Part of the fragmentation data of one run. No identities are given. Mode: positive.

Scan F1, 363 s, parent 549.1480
[309.0775, 218]; [321.0773, 330];
[339.0879, 162]; [363.0839, 519];
[364.0865, 135]; [375.0870, 192];
[381.0959, 1000]; [382.0953, 216];
[393.1007, 510]; [394.1022, 155];
[399.1117, 265]; [405.0970, 239];
[411.1063, 480]; [412.1060, 125];
[417.0919, 140]; [423.1044, 329];
[429.1196, 725]; [435.1031, 375];
[436.1179, 136]; [441.1167, 597];
[441.1986, 140]; [442.1194, 159];
[453.1180, 682]; [454.1173, 140];
[459.1100, 214]; [465.1134, 605];
[466.1257, 153]; [477.1201, 392];
[478.1221, 172]; [483.1295, 362];
[495.1229, 826]; [496.1302, 232];
[513.1416, 826]; [514.1437, 250];
[531.1467, 467]; [532.1417, 170]

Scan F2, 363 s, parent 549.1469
[291.0685, 190]; [309.0731, 331];
[321.0725, 184]; [339.0806, 276];
[339.1154, 245]; [363.0852, 668];
[364.0919, 199]; [375.0847, 179];
[381.0968, 950]; [382.0975, 378];
[387.0844, 190]; [393.0946, 769];
[394.1129, 205]; [399.1074, 271];
[405.0983, 217]; [411.1110, 462];
[417.0948, 248]; [423.1036, 464];
[429.1152, 970]; [430.1252, 343];
[435.1096, 447]; [436.1122, 237];
[441.1151, 678]; [442.1174, 283];
[453.1190, 1000]; [459.1022, 282];
[465.1166, 487]; [466.1274, 194];
[477.1163, 803]; [483.1258, 354];
[495.1342, 738]; [496.1402, 263];
[513.1375, 823]; [514.1392, 231];
[531.1479, 527]; [532.1414, 220]

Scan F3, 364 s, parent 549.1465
[291.0634, 259]; [309.0750, 219];
[321.0728, 429]; [333.0719, 240];
[339.0863, 258]; [363.0831, 937];
[364.0852, 214]; [375.0887, 214];
[381.0951, 987]; [382.0972, 260];
[387.0829, 257]; [393.0973, 658];
[399.1058, 371]; [405.0936, 302];
[411.1042, 570]; [417.0946, 333];
[423.1104, 435]; [429.1176, 950];
[430.1210, 348]; [435.1070, 605];
[436.1420, 218]; [441.1127, 782];
[442.1217, 212]; [453.1143, 1000];
[454.1263, 378]; [459.1073, 280];
[465.1254, 590]; [466.1259, 238];
[477.1188, 539]; [478.1125, 229];
[483.1311, 344]; [495.1252, 922];
[496.1285, 299]; [513.1398, 786];
[514.1457, 304]; [531.1437, 650]

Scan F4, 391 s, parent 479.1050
[85.0277, 106]; [127.0387, 58];
[145.0493, 60]; [317.0656, 1000];
[318.0702, 188]

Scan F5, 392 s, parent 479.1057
[85.0280, 102]; [97.0297, 30];
[127.0390, 62]; [317.0654, 1000];
[318.0680, 191]; [319.0693, 33]

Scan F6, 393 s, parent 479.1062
[85.0277, 110]; [145.0498, 39];
[317.0656, 1000]; [318.0695, 155]

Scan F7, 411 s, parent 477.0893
[149.1028, 40]; [163.0419, 35];
[177.0596, 78]; [207.0780, 31];
[231.0935, 40]; [301.0696, 1000];
[302.0740, 189]; [303.0794, 43];
[317.0682, 124]; [318.0905, 46];
[325.0738, 33]; [355.1502, 33];
[474.7191, 30]

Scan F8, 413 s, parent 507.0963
[163.0309, 50]; [177.0529, 118];
[331.0795, 1000]; [331.2281, 52];
[332.0794, 225]

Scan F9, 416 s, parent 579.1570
[71.0482, 65]; [85.0289, 118];
[86.0320, 75]; [97.0621, 61];
[147.0720, 91]; [249.2187, 50];
[271.0597, 1000]; [272.0602, 209];
[272.1053, 65]; [405.1444, 55]

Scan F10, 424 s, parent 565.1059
[73.0409, 46]; [81.0518, 52];
[85.0410, 101]; [97.0269, 94];
[105.0172, 64]; [127.0395, 215];
[145.0496, 100]; [147.0288, 78];
[159.0265, 134]; [163.0365, 61];
[163.0717, 54]; [177.0609, 46];
[207.0619, 71]; [207.0918, 56];
[231.0539, 62]; [232.0642, 68];
[235.1230, 45]; [317.0646, 1000];
[317.1961, 63]; [318.0673, 237];
[318.1641, 48]; [339.1032, 60]

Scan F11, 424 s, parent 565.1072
[81.0330, 48]; [85.0283, 64];
[97.0296, 76]; [99.0437, 39];
[105.0158, 35]; [109.0266, 91];
[115.0329, 31]; [127.0375, 178];
[145.0512, 102]; [147.0249, 41];
[159.0318, 46]; [163.0626, 33];
[177.0662, 41]; [207.0636, 36];
[231.0441, 46]; [311.1884, 33];
[317.0643, 1000]; [318.0664, 322];
[370.2353, 32]; [401.0851, 40]

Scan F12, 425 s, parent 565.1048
[69.0308, 60]; [81.0320, 48];
[85.0292, 71]; [105.0161, 45];
[109.0293, 78]; [127.0378, 215];
[145.0500, 72]; [159.0287, 35];
[177.0491, 46]; [231.0486, 34];
[317.0645, 1000]; [318.0663, 138];
[319.0767, 42]

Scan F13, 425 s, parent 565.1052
[69.0310, 31]; [85.0293, 68];
[105.0212, 38]; [109.0319, 56];
[127.0405, 147]; [145.0501, 56];
[159.0288, 55]; [177.0501, 34];
[317.0653, 1000]; [318.0710, 198]

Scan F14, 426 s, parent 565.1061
[85.0297, 85]; [87.0066, 33];
[105.0172, 52]; [109.0291, 89];
[127.0374, 198]; [145.0499, 38];
[159.0297, 64]; [317.0640, 1000];
[318.0710, 155]

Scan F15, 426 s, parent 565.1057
[85.0290, 54]; [105.0204, 67];
[109.0267, 98]; [127.0397, 165];
[145.0474, 119]; [159.0303, 66];
[231.0491, 43]; [317.0660, 1000];
[318.0699, 193]; [319.0666, 40]

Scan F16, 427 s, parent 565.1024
[69.0332, 34]; [81.0319, 36];
[85.0267, 93]; [105.0205, 34];
[109.0274, 95]; [127.0390, 210];
[145.0486, 94]; [159.0298, 66];
[231.0542, 52]; [317.0663, 1000];
[318.0688, 213]; [319.0645, 32]

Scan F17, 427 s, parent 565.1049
[85.0282, 68]; [105.0172, 32];
[109.0282, 67]; [127.0393, 103];
[145.0510, 36]; [159.0295, 79];
[317.0639, 1000]; [318.0682, 201];
[319.0727, 33]

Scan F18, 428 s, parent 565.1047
[85.0282, 84]; [105.0182, 53];
[109.0284, 48]; [127.0395, 117];
[145.0520, 57]; [159.0285, 66];
[231.0544, 34]; [317.0628, 1000];
[318.0699, 156]

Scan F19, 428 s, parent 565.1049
[81.0338, 42]; [85.0271, 81];
[99.0413, 31]; [105.0180, 51];
[109.0269, 83]; [127.0395, 155];
[145.0500, 61]; [159.0291, 71];
[231.0487, 54]; [317.0649, 1000];
[318.0659, 227]

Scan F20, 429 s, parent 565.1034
[85.0273, 67]; [105.0174, 61];
[109.0284, 53]; [127.0399, 139];
[145.0504, 49]; [159.0276, 75];
[231.0519, 35]; [317.0650, 1000];
[318.0680, 182]

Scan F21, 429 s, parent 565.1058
[85.0287, 40]; [105.0167, 43];
[109.0277, 67]; [127.0385, 150];
[145.0477, 66]; [159.0292, 68];
[231.0528, 40]; [317.0641, 1000];
[318.0705, 171]

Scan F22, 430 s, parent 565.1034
[85.0294, 72]; [97.0288, 32];
[105.0161, 52]; [109.0270, 62];
[127.0395, 146]; [145.0502, 62];
[159.0311, 43]; [231.0524, 40];
[317.0647, 1000]; [318.0682, 170]

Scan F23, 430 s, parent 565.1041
[81.0333, 40]; [85.0301, 61];
[99.0420, 32]; [109.0283, 98];
[127.0399, 119]; [145.0511, 56];
[159.0258, 91]; [231.0498, 42];
[317.0633, 1000]; [318.0720, 193]

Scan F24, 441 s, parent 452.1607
[81.0662, 58]; [85.0288, 66];
[97.0274, 89]; [98.0416, 53];
[105.0171, 115]; [127.0403, 154];
[145.0516, 119]; [155.0693, 1000];
[156.0730, 60]; [169.0864, 86];
[231.0442, 57]

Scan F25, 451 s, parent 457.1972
[107.0857, 194]; [109.0955, 88];
[123.1128, 56]; [127.0397, 79];
[133.0547, 61]; [133.1009, 1000];
[134.1074, 128]; [135.0792, 52];
[137.0930, 488]; [138.1000, 65];
[147.1105, 78]; [164.0976, 73];
[191.1432, 641]; [192.1450, 164];
[209.1519, 74]

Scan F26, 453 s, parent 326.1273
[109.0642, 46]; [135.0366, 37];
[163.0426, 271]; [164.0557, 38];
[204.0640, 40]; [205.0491, 1000];
[206.0551, 103]; [267.0935, 67];
[281.2054, 49]; [297.1157, 46];
[309.1147, 272]

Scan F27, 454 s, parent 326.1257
[70.0633, 45]; [131.0479, 64];
[163.0392, 130]; [179.0342, 57];
[193.1040, 31]; [204.0690, 38];
[205.0495, 1000]; [206.0536, 133];
[309.1074, 281]; [310.1177, 67];
[326.1287, 92]

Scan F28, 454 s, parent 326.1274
[103.0509, 31]; [131.0689, 36];
[137.0592, 34]; [163.0392, 145];
[179.0322, 34]; [193.0500, 52];
[204.0684, 37]; [205.0485, 1000];
[206.0540, 124]; [309.1129, 238]

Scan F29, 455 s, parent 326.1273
[131.0482, 54]; [163.0387, 73];
[179.0331, 48]; [187.0365, 36];
[204.0833, 33]; [205.0091, 32];
[205.0485, 1000]; [206.0513, 122];
[268.0911, 33]; [283.1225, 33];
[308.1213, 38]; [309.1133, 245];
[310.1194, 47]

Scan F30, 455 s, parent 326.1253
[131.0481, 44]; [163.0417, 148];
[179.0329, 43]; [204.0605, 101];
[205.0495, 1000]; [206.0527, 158];
[267.0963, 41]; [283.0928, 31];
[283.1209, 36]; [291.1420, 33];
[297.1067, 34]; [308.1365, 43];
[309.1105, 280]; [310.1220, 84]

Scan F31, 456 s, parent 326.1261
[131.0534, 36]; [163.0387, 46];
[193.0473, 38]; [204.0600, 34];
[204.0949, 33]; [205.0494, 1000];
[206.0508, 88]; [267.0979, 32];
[297.1080, 37]; [307.1207, 30];
[309.1124, 272]; [310.1161, 65]

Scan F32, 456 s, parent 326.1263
[138.0523, 31]; [163.0407, 62];
[193.0494, 32]; [194.0938, 32];
[204.0641, 30]; [205.0491, 1000];
[206.0566, 164]; [308.1207, 52];
[309.1121, 332]; [310.1111, 69]

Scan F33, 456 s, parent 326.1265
[70.0645, 33]; [131.0496, 34];
[163.0350, 46]; [163.0916, 32];
[179.0371, 36]; [193.0518, 60];
[205.0486, 1000]; [206.0508, 132];
[223.0596, 34]; [267.0996, 53];
[307.0992, 31]; [309.1144, 235];
[310.1136, 56]

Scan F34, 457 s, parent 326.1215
[163.0333, 86]; [193.0548, 53];
[205.0480, 1000]; [206.0491, 119];
[223.0627, 50]; [283.0941, 31];
[309.1082, 221]; [310.1166, 46]

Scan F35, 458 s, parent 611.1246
[119.0529, 128]; [147.0434, 1000];
[148.0427, 164]; [163.0435, 73];
[165.0854, 68]; [177.0605, 47];
[287.0551, 84]; [291.0901, 124];
[292.0701, 47]; [303.0476, 251];
[303.0972, 51]; [304.0425, 71];
[309.0881, 75]; [310.1050, 53];
[325.1119, 45]

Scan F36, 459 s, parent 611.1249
[119.0509, 32]; [147.0440, 1000];
[148.0482, 64]; [163.0376, 68];
[291.0883, 73]; [303.0520, 165];
[309.0981, 106]; [333.2121, 36]

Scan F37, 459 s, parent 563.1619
[71.0476, 55]; [85.0298, 41];
[161.0624, 51]; [177.0496, 72];
[255.0664, 1000]; [256.0749, 155];
[317.0542, 52]; [335.1108, 38];
[417.1118, 352]; [417.1849, 93];
[418.1025, 76]

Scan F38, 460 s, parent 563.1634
[71.0484, 65]; [85.0290, 59];
[129.0529, 35]; [147.0660, 36];
[177.0531, 44]; [255.0647, 1000];
[256.0687, 179]; [417.1164, 377];
[418.1183, 91]

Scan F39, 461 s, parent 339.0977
[69.0303, 46]; [97.0277, 89];
[117.0318, 81]; [145.0277, 395];
[149.0591, 51]; [177.0531, 1000];
[177.1841, 47]; [178.0567, 133];
[243.0943, 49]

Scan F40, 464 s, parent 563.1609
[71.0473, 43]; [85.0270, 92];
[129.0548, 54]; [255.0646, 1000];
[256.0681, 172]; [417.1151, 269];
[418.1177, 63]

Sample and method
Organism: Eremophila sargentii
Mass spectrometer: micrOTOF-Q II
Sample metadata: material: leaf extract; phylogenetic clade: h14; setting: eremean
Title: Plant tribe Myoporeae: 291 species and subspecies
